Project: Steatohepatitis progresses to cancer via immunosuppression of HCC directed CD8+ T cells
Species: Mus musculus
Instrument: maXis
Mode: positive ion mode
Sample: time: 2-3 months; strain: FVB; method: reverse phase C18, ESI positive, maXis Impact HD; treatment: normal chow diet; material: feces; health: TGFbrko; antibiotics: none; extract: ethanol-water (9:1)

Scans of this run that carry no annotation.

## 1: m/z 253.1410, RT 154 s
strong (>30%): 253.1408
medium (5-30%): 129.1009 130.0570 135.0764 176.1044 178.0237 181.1366 192.0757 195.0984 197.0661 230.0888 231.0202 236.1584 247.9294

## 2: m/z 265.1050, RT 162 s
strong (>30%): 265.1060
medium (5-30%): 81.0716 107.0488 110.0731 160.0782 173.1047 199.1192 228.0526 232.1207 245.1306 248.0986 252.0596 253.7646 263.0212

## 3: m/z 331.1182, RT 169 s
strong (>30%): 149.0600 299.0930 313.1043 331.1189
medium (5-30%): 86.0948 104.9756 107.0473 123.0441 161.0602 285.0980 295.1074 329.1174 329.1772 329.2220

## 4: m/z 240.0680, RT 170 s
strong (>30%): 120.0817 212.0747 237.0942 240.0683
medium (5-30%): 93.0665 131.0150 156.0770 163.1058 171.1096 178.1317 193.1248 196.1241 219.0350 236.0685

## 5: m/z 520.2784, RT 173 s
strong (>30%): 520.2800
medium (5-30%): 86.0958 87.0990 189.0604 206.1185 209.1304 220.1314 275.0757 425.2460 489.0887 517.1368 517.2689 517.7723 518.1891

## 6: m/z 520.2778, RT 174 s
strong (>30%): 520.2791
medium (5-30%): 86.0970 206.1188 263.1353 274.1078 372.1896 395.2064 425.2404 481.5876 482.2149 502.2431 518.1252 518.2354 518.7631

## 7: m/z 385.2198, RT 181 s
strong (>30%): 385.2202
medium (5-30%): 128.0640 132.0867 137.0959 157.1077 201.0862 223.1153 242.1295 249.0883 275.0450 301.2146 312.1526 365.1922 383.1843

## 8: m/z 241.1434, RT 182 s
strong (>30%): 241.1434
medium (5-30%): 81.0710 107.0476 109.1013 112.9927 117.0622 145.0988 151.1122 167.9160 172.0670 196.1434 211.1427 220.0259 221.0962

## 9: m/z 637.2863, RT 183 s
strong (>30%): 164.0726 311.1388 452.2154 453.2181 478.2028 593.2994 619.2667 637.2927
medium (5-30%): 166.0854 312.1440 337.1156 338.1216 339.1331 496.2034

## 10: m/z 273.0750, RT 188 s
strong (>30%): 123.0427 146.0578 152.1152 157.0766 168.0824 177.1275 179.0143 179.0345 186.0968 187.0696 226.1416 258.1284 260.0819 271.1621

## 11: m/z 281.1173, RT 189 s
strong (>30%): 281.1147
medium (5-30%): 92.0587 107.0455 109.0889 133.0705 145.0658 161.0622 164.0530 175.0852 184.1780 263.1081 264.1119 277.0623 279.1658

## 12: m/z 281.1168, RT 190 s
strong (>30%): 281.1171
medium (5-30%): 86.0963 93.0680 107.0494 119.0876 133.0640 142.0867 145.0657 149.9427 187.0723 235.1156 239.1104 257.0878 263.1096

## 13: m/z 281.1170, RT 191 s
strong (>30%): 101.0605 105.0652 122.0753 126.8920 159.0686 189.0534 196.1752 205.0910 208.0990 210.0572 224.0839 228.0789 237.0918 272.0504

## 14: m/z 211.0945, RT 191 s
strong (>30%): 211.0960
medium (5-30%): 84.0802 91.0889 107.0500 109.0603 119.0878 122.1040 133.1020 162.1322 165.1512 168.1247 179.1474 188.1421 198.1274

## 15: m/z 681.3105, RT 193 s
strong (>30%): 305.1486 327.1336 496.2436 540.2328 591.2794 635.2881
medium (5-30%): 287.1436 306.1472 356.1725 409.1934 522.2214 541.2402 635.2540 679.2477

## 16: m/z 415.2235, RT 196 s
strong (>30%): 137.0611 220.1313 237.1633 413.2549 415.2181
medium (5-30%): 93.0714 206.1149 221.0885 250.1423 267.1708 370.2310 372.1146 395.2922 413.2915

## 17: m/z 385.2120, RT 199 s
strong (>30%): 220.1344 237.1613 385.2156
medium (5-30%): 86.0968 121.0682 122.0697 149.0585 174.0995 220.1092 221.1340 238.1597 325.1613 365.1626 383.2072

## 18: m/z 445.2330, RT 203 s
strong (>30%): 250.1433 267.1718 445.2287
medium (5-30%): 137.0607 166.0849 198.0900 216.0962 251.1173 251.1459 304.1254 316.0624 344.1393 423.1160 443.2203

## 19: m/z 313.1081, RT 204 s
strong (>30%): 267.1002 295.0960
medium (5-30%): 86.0980 132.1013 181.0886 181.1022 221.0942 225.0932 226.0938 274.1538 275.2047 296.0976 296.1237 313.1070

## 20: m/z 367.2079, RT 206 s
strong (>30%): 349.1970 365.1978 367.2087
medium (5-30%): 121.0275 145.0999 171.1120 183.1510 187.1503 226.1078 244.1624 331.1898 344.1600 350.2002 352.1725

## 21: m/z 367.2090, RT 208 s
strong (>30%): 367.2094
medium (5-30%): 159.0784 161.1339 217.0586 237.1030 267.1773 285.1779 309.1574 331.1891 347.2018 348.1767 348.2112 361.1084 365.1458

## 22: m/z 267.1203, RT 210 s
strong (>30%): 267.1187
medium (5-30%): 84.0820 95.0863 98.9731 116.0588 122.0968 123.0779 144.0794 174.0631 216.1707 224.0932 235.0950 257.1794 265.2484

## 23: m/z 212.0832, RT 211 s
strong (>30%): 212.0846
medium (5-30%): 84.9633 105.0867 117.0391 143.9960 165.1630 174.0782 179.1504 186.0488 187.0091 192.0686 203.0815 205.0173 210.1764

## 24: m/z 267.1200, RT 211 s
strong (>30%): 267.1233
medium (5-30%): 145.1024 149.0916 156.0746 180.0816 181.0828 199.0638 203.1406 204.0982 215.1181 233.1156 246.1808 251.0831 252.0750

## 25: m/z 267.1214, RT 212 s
strong (>30%): 267.1231
medium (5-30%): 91.0515 96.0820 115.0749 117.0782 156.0775 157.0828 173.0054 182.0700 245.1117 245.1481 251.1091 258.1675 259.1178

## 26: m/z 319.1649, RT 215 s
strong (>30%): 107.0483 133.0648 148.0743 166.0870 194.0804 281.1136 282.1199 291.1650 299.1264 301.1523 304.1160 319.1627
medium (5-30%): 135.0674 273.1569

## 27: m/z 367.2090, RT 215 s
strong (>30%): 367.2092
medium (5-30%): 95.0857 97.0648 121.0767 267.1736 286.1840 288.2070 321.1501 331.1899 349.1051 350.2378 365.1491 365.1971 365.2314

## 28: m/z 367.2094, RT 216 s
strong (>30%): 367.2089
medium (5-30%): 165.0340 167.1093 193.0586 198.1512 211.1479 221.1259 233.0743 348.1653 348.1944 350.2232 361.0785 365.1914 365.2521

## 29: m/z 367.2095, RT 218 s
strong (>30%): 367.2078
medium (5-30%): 84.0872 85.0793 170.0847 182.1158 189.1305 221.1599 250.1110 259.1672 337.1722 347.1862 348.1713 364.4294 365.1980

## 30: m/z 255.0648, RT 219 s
strong (>30%): 255.0665
medium (5-30%): 134.0950 135.0437 137.0193 161.0927 181.9408 199.0759 205.1124 222.1696 227.0723
weak (<5%): 127.0743 129.0740 186.1367 237.1436

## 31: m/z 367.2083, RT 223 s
strong (>30%): 367.2097
medium (5-30%): 121.0652 136.0783 154.0885 172.0594 193.0955 229.1339 234.0777 246.0418 285.0699 301.1217 350.1924 351.0968 361.7533

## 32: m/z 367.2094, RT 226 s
strong (>30%): 367.2085
medium (5-30%): 84.0741 86.0950 182.1197 184.1337 189.1716 201.1289 289.1456 289.1814 347.1841 349.2042 365.1310 365.1553 365.1924

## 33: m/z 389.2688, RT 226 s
strong (>30%): 104.0724 130.0659 149.0222 161.0607 223.1480 255.1873 335.2350 343.9113 353.2469 371.2480 372.2034 387.2136 389.2667
medium (5-30%): 285.1253

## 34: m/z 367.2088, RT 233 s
strong (>30%): 116.0697 134.0964 173.1281 252.0384 264.9009 267.1182 285.1946 289.0746 329.1413 337.6931 343.1725 363.1559 365.1525 365.1983

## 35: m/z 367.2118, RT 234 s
strong (>30%): 367.2086
medium (5-30%): 112.0854 145.1025 155.0955 177.1262 237.0578 274.1281 291.1197 320.9415 324.1066 333.2094 360.2491 365.1383 365.1940

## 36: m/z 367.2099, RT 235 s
strong (>30%): 347.1441 367.2068
medium (5-30%): 175.1490 227.1202 273.1066 273.1497 276.2008 291.1182 301.1503 301.1817 329.1330 345.1334 365.1493 365.1844

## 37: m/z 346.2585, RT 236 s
strong (>30%): 346.2603
medium (5-30%): 81.0684 140.1446 148.0576 155.1067 162.0759 191.0679 194.0762 199.1060 214.1478 255.1087 285.1307 329.1832 331.6929

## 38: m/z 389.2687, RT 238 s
strong (>30%): 104.0715 119.0871 120.0808 201.0547 204.1558 210.1441 325.0966 328.0984 353.2483 372.2760 373.2527 387.1835 387.2531 389.2745

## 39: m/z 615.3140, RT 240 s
strong (>30%): 613.2975 615.3098
medium (5-30%): 119.0492 148.0711 313.1490 322.1640 365.1490 366.1516 367.1587 490.2301 491.2293 571.3323
weak (<5%): 202.0838 613.2377

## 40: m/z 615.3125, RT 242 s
strong (>30%): 365.1436 613.2971 615.3086
medium (5-30%): 202.0847 307.1464 326.1531 344.1694 366.1505 490.1662 490.2320 491.2366 492.2398 612.3544 613.2172

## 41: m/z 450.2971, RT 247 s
strong (>30%): 450.2919
medium (5-30%): 85.0650 110.0719 144.1106 156.0783 178.1263 324.1412 371.2167 387.8259 404.3023 430.2224 441.1589 448.1832 448.2664

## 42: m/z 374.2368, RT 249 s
strong (>30%): 261.2154 355.2564 374.2399
medium (5-30%): 81.0667 95.0841 135.1175 187.1445 266.1583 280.2418 311.1992 313.0681 333.2072 372.1845 372.2550

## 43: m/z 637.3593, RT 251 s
strong (>30%): 466.2340 467.2349 468.2455 591.3203 592.3242 637.3572
medium (5-30%): 329.1690 335.2039 339.1400 343.1809 344.1734 345.1751 634.2913 635.3770

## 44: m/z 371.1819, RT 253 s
strong (>30%): 371.1869
medium (5-30%): 119.0858 124.0799 151.0753 183.1159 235.1378 243.2131 254.0955 335.2288 352.2455 353.2393 354.1502 355.2567 369.1607

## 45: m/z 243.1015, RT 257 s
strong (>30%): 107.0472 123.0424 133.0632 243.1029
medium (5-30%): 107.0822 115.0511 123.0196 134.1521 137.1001 150.0613 178.1229 189.0845 192.0623 238.8927

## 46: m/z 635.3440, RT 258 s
strong (>30%): 358.1580 387.1911 388.1878 466.2359 589.3126 633.3281 635.3409
medium (5-30%): 269.1350 337.1100 346.1913 464.2126 465.2267 467.2435 511.2607

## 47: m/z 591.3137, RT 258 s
strong (>30%): 343.1648 466.2346 589.3144 591.3196
medium (5-30%): 299.1329 300.1410 337.2537 344.2031 346.1844 439.1107 464.2180 465.2223 467.2370 571.5937

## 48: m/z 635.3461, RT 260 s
strong (>30%): 387.1914 388.1953 465.2240 466.2296 589.3034 591.3163 635.3425
medium (5-30%): 299.1363 358.1535 359.1611 464.2224 510.2599 511.2649 512.2750

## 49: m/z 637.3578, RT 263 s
strong (>30%): 299.1385 387.1919 465.2282 466.2281 513.2877 589.2996 591.3106 592.3132 635.3436 637.3512
medium (5-30%): 358.1467 467.2426 511.2672 635.2589

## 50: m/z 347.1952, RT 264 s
strong (>30%): 257.1648 347.1977
medium (5-30%): 217.1324 227.1151 243.1539 245.1246 246.1362 258.1709 301.1536 302.1548 303.1579
weak (<5%): 247.1443 274.1707 329.1708

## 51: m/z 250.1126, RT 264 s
strong (>30%): 182.0504 250.1144
medium (5-30%): 93.0678 134.0469 142.0185 156.0079 158.0683 180.0931 183.0513 184.0258 208.1063 232.1306 233.0246 242.1535

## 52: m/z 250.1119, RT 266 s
strong (>30%): 182.0516 250.1137
medium (5-30%): 122.9833 123.0808 158.0422 178.0175 194.0566 203.0014 221.0864 227.0953 230.1362 241.1267 245.1030
weak (<5%): 189.1673

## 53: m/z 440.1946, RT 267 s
strong (>30%): 177.0552
medium (5-30%): 145.0282 149.0583 265.1572 296.1116 311.1372 319.0959 323.0908 383.0998 386.0910 422.1541 430.2102 438.2265 438.3193

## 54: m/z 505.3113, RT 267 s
strong (>30%): 159.1155 503.3219 505.3116
medium (5-30%): 142.0739 157.0997 251.1635 371.2599 372.2596 411.2514 441.2989 487.2970 502.3103 503.2312 503.2767

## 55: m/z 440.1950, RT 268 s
strong (>30%): 177.0530
medium (5-30%): 117.0324 145.0283 149.1304 166.0836 223.1389 245.1656 265.1586 316.0703 323.0913 407.3021 421.3078 438.1946 438.2793

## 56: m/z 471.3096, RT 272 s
strong (>30%): 159.1169 161.1335 173.1303 189.1274 223.1322 229.1615 355.2653 453.2347 453.2968 469.2621 471.3063
medium (5-30%): 145.1018 407.2913 435.2960

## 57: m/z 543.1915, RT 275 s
strong (>30%): 427.2127 445.2259 498.4908 541.3099 543.1920
medium (5-30%): 184.0728 373.9867 409.1970 425.1712 451.2497 507.5034 529.2836 540.3665 541.2070

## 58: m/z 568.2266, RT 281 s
strong (>30%): 411.2199 527.1984 545.2090
medium (5-30%): 393.2116 412.2227 429.2272 430.2314 447.2385 448.2450 465.2592 509.1835 528.2059 546.2098 547.2036

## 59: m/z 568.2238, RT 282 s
strong (>30%): 411.2210 429.2316 447.2414 527.1959 545.2081
medium (5-30%): 355.2628 393.2135 412.2198 448.2455 465.2512 509.1862 528.2022 529.2015 546.2092

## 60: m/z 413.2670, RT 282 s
strong (>30%): 413.2685
medium (5-30%): 159.1170 177.0558
weak (<5%): 136.0223 178.0659 274.1209 297.1036 342.8973 355.2564 359.1794 359.2813 379.2460 387.1616 398.2335

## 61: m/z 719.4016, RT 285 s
strong (>30%): 355.2625 373.2739
medium (5-30%): 159.1174 185.1324 199.1483 213.1695 231.1657 356.2668 357.2703 374.2723 375.2870 391.2830
weak (<5%): 147.1178 167.1449

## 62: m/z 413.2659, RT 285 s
strong (>30%): 413.2718
medium (5-30%): 112.1153 147.0702 157.1020 166.0477 308.1613 308.2533 315.2750 322.1186 355.2211 366.2188 393.3005 394.2162 402.2623

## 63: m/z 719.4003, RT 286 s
strong (>30%): 355.2627 356.2670 373.2743
medium (5-30%): 167.1451 185.1522 215.1793 231.1622 253.1860 268.1697 357.2715 374.2730 391.2848 489.3138 621.4481

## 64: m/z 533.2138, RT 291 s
strong (>30%): 142.9385 435.2430 530.3458 531.2608 531.3515
medium (5-30%): 340.6593 355.2644 356.2707 429.2263 483.2660 512.2521 530.2950 531.3138 531.3902

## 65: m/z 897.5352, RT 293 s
strong (>30%): 355.2626 373.2754 374.2750 391.2827
medium (5-30%): 177.1297 227.1521 245.1503 261.1823 337.2511 353.2483 356.2632 387.2551 455.2027 471.3101

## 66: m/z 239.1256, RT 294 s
strong (>30%): 239.1266
medium (5-30%): 83.0864 91.0516 125.0562 143.0420 193.0100 197.1256 199.1159 206.1202 230.1789

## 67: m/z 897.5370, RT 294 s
strong (>30%): 355.2600 356.2697 373.2702
medium (5-30%): 173.1344 239.1813 261.1825 365.2299 372.1624 374.2740 391.2781 409.1942 494.1698 800.5685 894.4240

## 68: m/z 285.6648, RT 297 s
strong (>30%): 224.1237 233.1281 242.1352 251.1430 260.1440 263.1552 272.1544
medium (5-30%): 159.1221 163.0726 206.1082 215.1146 254.1398 260.0774 274.1563

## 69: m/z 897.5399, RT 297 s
strong (>30%): 355.2643 373.2715 799.5677
medium (5-30%): 159.1196 161.1300 313.2138 337.2561 356.2695 374.2767 487.2691 489.3207 800.5638
weak (<5%): 147.1191 173.1333

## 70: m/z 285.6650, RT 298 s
strong (>30%): 206.1159 215.1199 224.1246 233.1289 242.1379 251.1407 260.1444 272.1526
medium (5-30%): 178.0918 200.1143 225.1294 262.8730 263.1523 274.1600

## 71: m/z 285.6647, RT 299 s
strong (>30%): 224.1240 233.1315 242.1344 251.1415 260.1486 272.1581 274.1566
medium (5-30%): 159.1143 161.1337 206.1173 215.1201 254.1436 263.1541 283.1614

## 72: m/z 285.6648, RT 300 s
strong (>30%): 215.1196 224.1259 233.1288 242.1360 251.1428 260.1472 272.1536 274.1533 283.1590
medium (5-30%): 144.0635 200.1099 206.1140 245.1459 263.1464

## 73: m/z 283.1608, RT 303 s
strong (>30%): 111.0819 159.1185 206.1118 215.1220 224.1244 233.1253 242.1353 251.1412 260.1471 272.1548 274.1546
medium (5-30%): 147.1192 197.0473 211.1515

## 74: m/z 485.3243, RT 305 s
strong (>30%): 117.0733 147.1196 161.1330 173.1331 187.1498 189.1643 201.1637 215.1384 219.1363 229.1591 439.3193 467.3216 468.3173 485.3174

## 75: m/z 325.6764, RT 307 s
strong (>30%): 291.1568 303.1630 314.1694 314.6698
medium (5-30%): 161.0027 162.1429 219.1175 225.0533 250.1340 264.1343 267.2166 269.1526 283.1576 315.1789

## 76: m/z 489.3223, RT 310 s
strong (>30%): 135.0795 157.1064 159.1155 175.1465 425.2984 441.3019 443.3110 453.3161 459.7824 465.2530 477.2927 486.2841 487.3196 489.3167

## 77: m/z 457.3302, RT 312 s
strong (>30%): 133.1015 159.1162 173.1313 205.1588 221.1900 439.3188 457.3276
medium (5-30%): 95.0850 121.1032 161.1324 175.1471 177.1665 187.1504 191.1418

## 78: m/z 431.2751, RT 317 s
strong (>30%): 431.2789
medium (5-30%): 177.1272 177.1617 205.1577 221.1533 241.1956 372.2585 395.2460 410.7651 411.3294 413.2961 414.3068 429.2520 429.3392

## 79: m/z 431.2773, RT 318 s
strong (>30%): 429.2566 429.3361 431.2770
medium (5-30%): 91.0520 135.0443 149.0611 161.1340 173.1373 177.1288 184.0742 185.1327 205.1570 411.2820 413.3109

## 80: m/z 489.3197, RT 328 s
strong (>30%): 121.1051 133.1013 145.0984 159.1190 161.1345 173.1318 191.1443 205.1565 425.3067 451.2816 471.3477 487.3043 487.3412 489.3125

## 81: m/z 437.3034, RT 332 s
strong (>30%): 437.3049
medium (5-30%): 128.0811 147.1166 159.1206 173.1296 189.1032 189.1229 189.1667 203.1824 213.1589 243.1474 261.1447 305.1100 435.2743

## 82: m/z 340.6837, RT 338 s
strong (>30%): 316.6620
medium (5-30%): 193.1580 221.0975 236.1130 248.1382 266.1544 279.1475 305.1155 305.1531 317.1600 319.6895 328.1649 328.6725 335.7947

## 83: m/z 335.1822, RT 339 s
strong (>30%): 335.1812
medium (5-30%): 113.9610 159.1132 196.9317 201.0469 227.1491 235.1541 239.1295 266.1431 267.0872 293.1161 301.3574 321.6680 333.2079

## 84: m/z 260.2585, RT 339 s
strong (>30%): 242.2487 260.2606
medium (5-30%): 150.1053 151.0748 156.0721 162.0912 181.1475 184.9380 198.2256 202.1370 212.2328 212.2649 228.1245 243.2411

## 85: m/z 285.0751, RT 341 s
strong (>30%): 285.0778
medium (5-30%): 145.0640 164.0805 167.0294 181.1567 213.0501 226.1819 227.0626 229.0802 232.1191 242.0567 257.0661 262.1407 273.1575

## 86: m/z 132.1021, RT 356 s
strong (>30%): 86.0950 132.1024

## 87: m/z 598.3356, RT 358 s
strong (>30%): 208.0601
medium (5-30%): 161.1334 162.0547 163.0588 180.1016 190.0511 209.0604 303.1711 547.2988 575.2877 576.3066 593.2967 595.3607 598.3318

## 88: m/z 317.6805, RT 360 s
strong (>30%): 303.6702 306.1701 306.6722 315.1777
medium (5-30%): 205.0963 225.1359 248.1422 265.1472 281.2521 295.8926 304.1729 306.8712 315.6725 316.1785

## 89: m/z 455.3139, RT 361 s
strong (>30%): 135.1176 175.1548 177.1638 191.1101 203.1786 265.1452 279.1508 411.3219 421.2919 453.1773
medium (5-30%): 145.1022 161.1364 189.1644 403.2225

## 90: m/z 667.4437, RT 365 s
strong (>30%): 353.1994 371.2087 667.4453
medium (5-30%): 335.1880 353.1480 354.2044 372.2119
weak (<5%): 120.0799 213.0828 231.0928 337.2354 355.2093 369.1951 665.4379

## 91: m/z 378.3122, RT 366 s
strong (>30%): 305.2947 378.3113
medium (5-30%): 306.3006 332.3092 334.3224
weak (<5%): 138.0878 230.1542 303.2817 307.3146 333.3138 335.3277 358.2816 360.2974 371.2111
